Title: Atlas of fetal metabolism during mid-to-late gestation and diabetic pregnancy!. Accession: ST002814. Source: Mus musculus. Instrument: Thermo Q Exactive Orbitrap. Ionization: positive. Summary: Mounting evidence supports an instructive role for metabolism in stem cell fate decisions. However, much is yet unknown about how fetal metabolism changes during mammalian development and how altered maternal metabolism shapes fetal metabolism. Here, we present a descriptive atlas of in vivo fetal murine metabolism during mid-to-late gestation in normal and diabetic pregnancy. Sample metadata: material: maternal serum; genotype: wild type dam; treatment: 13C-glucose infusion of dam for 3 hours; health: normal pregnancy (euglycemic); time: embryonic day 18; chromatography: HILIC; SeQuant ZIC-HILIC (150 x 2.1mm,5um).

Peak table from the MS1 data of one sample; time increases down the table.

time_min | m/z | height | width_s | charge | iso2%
15.74 | 356.8882 | 5.7e3 | 46 | - | -
15.74 | 282.9241 | 3.8e3 | 17 | - | -
15.80 | 296.9249 | 3.9e4 | 67 | - | -
15.80 | 422.8629 | 2.1e4 | 56 | - | -
15.80 | 378.8729 | 1.3e4 | 46 | - | -
15.80 | 384.9039 | 1.2e4 | 60 | - | -
15.80 | 242.9063 | 1.2e4 | 134 | - | -
15.80 | 278.9267 | 5.7e3 | 35 | - | -
15.86 | 144.9270 | 1.4e5 | 49 | - | -
15.86 | 195.9823 | 3.6e4 | 88 | - | -
15.86 | 340.9143 | 3.2e4 | 60 | - | -
15.86 | 196.9663 | 1.2e4 | 102 | - | -
15.86 | 458.8841 | 1.1e4 | 42 | - | -
15.86 | 215.0758 | 9.9e3 | 176 | - | -
15.86 | 178.9681 | 9.9e3 | 63 | - | -
15.86 | 140.9587 | 8.5e3 | 172 | - | -
15.86 | 522.8216 | 7.5e3 | 46 | - | -
15.86 | 160.9008 | 7.5e3 | 106 | - | -
15.86 | 544.8019 | 7.2e3 | 32 | - | -
15.86 | 240.9176 | 6.6e3 | 92 | - | -
15.86 | 252.0481 | 6.1e3 | 77 | - | -
15.86 | 178.9556 | 3.9e3 | 21 | - | -
15.86 | 220.8956 | 3.7e3 | 14 | - | -
15.91 | 164.9296 | 7.4e4 | 70 | - | -
15.91 | 184.9194 | 6.1e4 | 35 | - | -
15.91 | 218.9480 | 3.7e4 | 42 | - | -
15.91 | 362.8961 | 2.4e4 | 35 | - | -
15.91 | 406.8858 | 2.4e4 | 35 | - | -
15.91 | 212.1288 | 2.3e4 | 30 | - | -
15.91 | 296.0503 | 2.1e4 | 49 | - | -
15.91 | 262.9370 | 1.4e4 | 35 | - | -
15.91 | 524.8553 | 1.3e4 | 35 | - | -
15.91 | 159.9952 | 1.3e4 | 70 | - | -
15.91 | 145.0184 | 1.2e4 | 94 | - | -
15.91 | 266.9137 | 1.2e4 | 74 | - | -
15.91 | 528.8272 | 1.1e4 | 31 | - | -
15.91 | 146.9251 | 1.0e4 | 45 | - | -
15.91 | 462.8557 | 9.1e3 | 38 | - | -
15.91 | 225.9664 | 7.8e3 | 35 | - | -
15.91 | 188.0266 | 7.7e3 | 56 | - | -
15.91 | 248.9114 | 7.0e3 | 25 | - | -
15.91 | 246.9215 | 6.8e3 | 199 | - | -
15.91 | 400.8551 | 5.5e3 | 17 | - | -
15.91 | 186.9175 | 3.9e3 | 17 | - | -
15.98 | 250.8907 | 3.3e4 | 28 | - | -
15.98 | 186.9114 | 2.9e4 | 38 | - | -
15.98 | 362.0216 | 1.5e4 | 31 | - | -
15.98 | 328.9088 | 1.5e4 | 17 | - | -
15.98 | 340.0399 | 1.5e4 | 42 | - | -
15.98 | 204.9220 | 1.4e4 | 31 | - | -
15.98 | 284.9190 | 1.3e4 | 21 | - | -
15.98 | 306.9271 | 1.1e4 | 45 | - | -
15.98 | 490.8679 | 9.0e3 | 17 | - | -
15.98 | 384.8783 | 8.9e3 | 25 | - | -
15.98 | 608.8375 | 8.9e3 | 17 | - | -
15.98 | 424.0217 | 8.9e3 | 28 | - | -
15.98 | 270.8931 | 8.8e3 | 14 | - | -
15.98 | 212.0807 | 8.4e3 | 21 | - | -
15.98 | 310.9110 | 8.3e3 | 35 | - | -
15.98 | 202.9329 | 5.5e3 | 28 | - | -
15.98 | 204.9123 | 5.1e3 | 21 | - | -
16.03 | 226.9036 | 2.8e4 | 24 | - | -
16.03 | 212.1255 | 2.4e4 | 10 | - | -
16.03 | 266.8959 | 2.2e4 | 17 | - | -
16.03 | 334.8725 | 1.7e4 | 17 | - | -
16.03 | 290.8830 | 1.6e4 | 17 | - | -
16.03 | 402.0142 | 1.4e4 | 14 | - | -
16.03 | 306.9008 | 1.3e4 | 14 | - | -
16.03 | 542.8548 | 1.0e4 | 14 | - | -
16.03 | 396.8728 | 1.0e4 | 21 | - | -
16.03 | 331.9303 | 8.2e3 | 14 | - | -
16.03 | 121.0187 | 7.9e3 | 76 | - | -
16.03 | 612.8104 | 6.7e3 | 21 | - | -
16.09 | 484.8407 | 6.7e3 | 14 | - | -
16.09 | 172.1690 | 5.1e3 | 134 | - | -
16.14 | 144.0651 | 1.4e4 | 17 | - | -
16.14 | 212.0146 | 1.2e4 | 17 | - | -
16.14 | 126.0548 | 6.4e3 | 123 | - | -
16.20 | 142.0051 | 3.0e4 | 68 | - | -
16.25 | 128.9685 | 1.9e5 | 13 | - | -
16.31 | 969.2722 | 3.9e4 | 13 | - | -
16.31 | 235.0796 | 2.9e4 | 235 | - | -
16.31 | 812.3002 | 2.6e4 | 22 | - | -
16.31 | 184.9607 | 2.5e4 | 40 | - | -
16.31 | 166.9742 | 2.3e4 | 22 | - | -
16.36 | 168.8865 | 1.8e5 | 19 | - | -
16.36 | 128.9453 | 7.9e4 | 35 | - | -
16.36 | 180.9633 | 4.2e4 | 35 | - | -
16.36 | 70.3154 | 3.8e4 | 9 | - | -
16.36 | 124.0966 | 3.0e4 | 606 | - | -
16.36 | 79.6467 | 3.0e4 | 13 | - | -
16.36 | 378.8778 | 2.4e4 | 32 | - | -
16.41 | 169.0029 | 2.6e5 | 13 | - | -
16.41 | 128.9464 | 1.6e5 | 25 | - | -
16.41 | 168.9394 | 1.5e5 | 29 | - | -
16.41 | 842.8000 | 1.4e5 | 22 | - | -
16.41 | 727.8175 | 1.4e5 | 19 | - | -
16.41 | 128.9343 | 1.1e5 | 29 | - | -
16.41 | 789.8179 | 1.1e5 | 22 | - | -
16.41 | 853.7911 | 1.0e5 | 22 | - | -
16.41 | 926.7815 | 9.7e4 | 25 | - | -
16.41 | 128.9434 | 9.7e4 | 19 | - | -
16.41 | 484.8932 | 7.7e4 | 38 | - | -
16.41 | 831.8085 | 7.2e4 | 22 | - | -
16.41 | 140.9709 | 7.0e4 | 73 | - | -
16.41 | 937.7731 | 6.8e4 | 25 | - | -
16.41 | 212.0319 | 5.9e4 | 22 | - | -
16.41 | 979.7638 | 5.7e4 | 25 | - | -
16.41 | 206.9425 | 5.6e4 | 42 | - | -
16.41 | 633.3457 | 5.3e4 | 13 | - | -
16.41 | 780.7995 | 5.1e4 | 25 | - | -
16.41 | 864.7804 | 4.6e4 | 19 | - | -
16.41 | 168.9309 | 4.6e4 | 16 | - | -
16.41 | 759.3193 | 4.0e4 | 26 | - | -
16.41 | 928.7532 | 4.0e4 | 22 | - | -
16.41 | 957.7810 | 3.9e4 | 13 | - | -
16.41 | 927.2831 | 3.9e4 | 16 | - | -
16.41 | 665.8173 | 3.7e4 | 19 | - | -
16.41 | 875.7709 | 3.7e4 | 16 | - | -
16.41 | 885.2914 | 3.5e4 | 19 | 2 | -
16.41 | 274.9826 | 3.4e4 | 19 | - | -
16.41 | 84.9634 | 3.4e4 | 19 | - | -
16.41 | 770.3094 | 2.9e4 | 16 | - | -
16.41 | 145.9796 | 2.5e4 | 25 | - | -
16.41 | 273.9512 | 2.5e4 | 19 | - | -
16.41 | 413.8718 | 2.3e4 | 22 | - | -
16.46 | 674.8356 | 2.6e5 | 22 | 1 | -
16.46 | 590.8536 | 2.5e5 | 16 | - | -
16.46 | 862.8094 | 2.4e5 | 19 | - | -
16.46 | 552.8084 | 2.4e5 | 22 | - | -
16.46 | 621.8537 | 2.3e5 | 22 | 1 | -
16.46 | 530.8266 | 2.2e5 | 22 | - | -
16.46 | 822.7908 | 2.2e5 | 22 | 1 | -
16.46 | 663.8447 | 2.2e5 | 22 | 1 | -
16.46 | 968.7735 | 2.1e5 | 22 | 1 | -
16.46 | 705.8355 | 1.9e5 | 19 | 1 | -
16.46 | 579.8630 | 1.9e5 | 19 | - | -
16.46 | 614.8086 | 1.9e5 | 22 | - | -
16.46 | 698.7906 | 1.8e5 | 22 | - | -
16.46 | 601.8444 | 1.7e5 | 19 | - | -
16.46 | 758.8174 | 1.6e5 | 26 | - | -
16.46 | 906.7730 | 1.6e5 | 22 | - | -
16.46 | 685.8265 | 1.5e5 | 19 | - | -
16.46 | 643.8356 | 1.5e5 | 22 | - | -
16.46 | 946.7914 | 1.4e5 | 22 | - | -
16.46 | 636.7902 | 1.3e5 | 19 | - | -
16.46 | 747.8265 | 1.3e5 | 26 | - | -
16.46 | 873.7993 | 1.2e5 | 12 | - | -
16.46 | 559.8535 | 1.2e5 | 19 | - | -
16.46 | 760.7902 | 9.6e4 | 22 | - | -
16.46 | 769.8078 | 9.3e4 | 25 | - | -
16.46 | 811.7989 | 9.0e4 | 25 | - | -
16.46 | 314.9013 | 8.5e4 | 19 | - | -
16.46 | 537.8719 | 8.5e4 | 19 | - | -
16.46 | 895.7806 | 8.4e4 | 25 | - | -
16.46 | 782.7723 | 8.0e4 | 22 | - | -
16.46 | 517.8622 | 7.7e4 | 19 | - | -
16.46 | 186.9559 | 7.6e4 | 25 | - | -
16.46 | 256.0578 | 7.0e4 | 32 | - | -
16.46 | 612.8359 | 6.8e4 | 19 | - | -
16.46 | 696.8174 | 6.7e4 | 16 | - | -
16.46 | 720.7718 | 6.6e4 | 19 | - | -
16.46 | 915.7908 | 6.5e4 | 22 | - | -
16.46 | 104.0083 | 6.4e4 | 35 | - | -
16.46 | 70.3156 | 6.2e4 | 13 | - | -
16.46 | 528.8540 | 5.9e4 | 16 | - | -
16.46 | 506.8717 | 5.9e4 | 16 | - | -
16.46 | 990.7540 | 5.8e4 | 22 | - | -
16.46 | 658.7710 | 5.7e4 | 12 | - | -
16.46 | 398.8833 | 5.6e4 | 19 | - | -
16.46 | 581.8356 | 5.0e4 | 13 | - | -
16.46 | 844.7722 | 4.8e4 | 16 | - | -
16.46 | 475.8714 | 4.5e4 | 19 | - | -
16.46 | 127.9692 | 4.5e4 | 22 | - | -
16.46 | 77.2045 | 4.4e4 | 19 | - | -
16.46 | 717.3275 | 4.4e4 | 22 | - | -
16.46 | 686.3286 | 3.9e4 | 9 | - | -
16.46 | 791.7887 | 3.6e4 | 22 | - | -
16.46 | 497.8533 | 3.6e4 | 16 | - | -
16.46 | 88.9781 | 3.5e4 | 16 | - | -
16.46 | 171.0987 | 3.3e4 | 25 | - | -
16.46 | 169.9792 | 3.0e4 | 19 | - | -
16.46 | 644.3377 | 3.0e4 | 13 | - | -
16.46 | 286.9269 | 2.6e4 | 19 | - | -
16.46 | 98.3094 | 2.4e4 | 19 | - | -
16.52 | 169.0047 | 2.8e5 | 25 | - | -
16.52 | 105.0423 | 2.4e5 | 32 | - | -
16.52 | 486.8371 | 2.3e5 | 22 | - | -
16.52 | 147.9976 | 2.3e5 | 32 | - | -
16.52 | 168.9688 | 2.3e5 | 28 | - | -
16.52 | 168.9525 | 1.7e5 | 22 | - | -
16.52 | 211.9510 | 1.5e5 | 25 | - | -
16.52 | 128.9324 | 1.4e5 | 25 | - | -
16.52 | 234.9546 | 1.0e5 | 28 | - | -
16.52 | 234.8230 | 8.5e4 | 28 | - | -
16.52 | 190.9532 | 7.4e4 | 28 | - | -
16.52 | 168.9146 | 6.7e4 | 25 | - | -
16.52 | 296.7832 | 6.1e4 | 28 | - | -
16.52 | 296.9344 | 5.9e4 | 22 | - | -
16.52 | 296.8994 | 5.9e4 | 22 | - | -
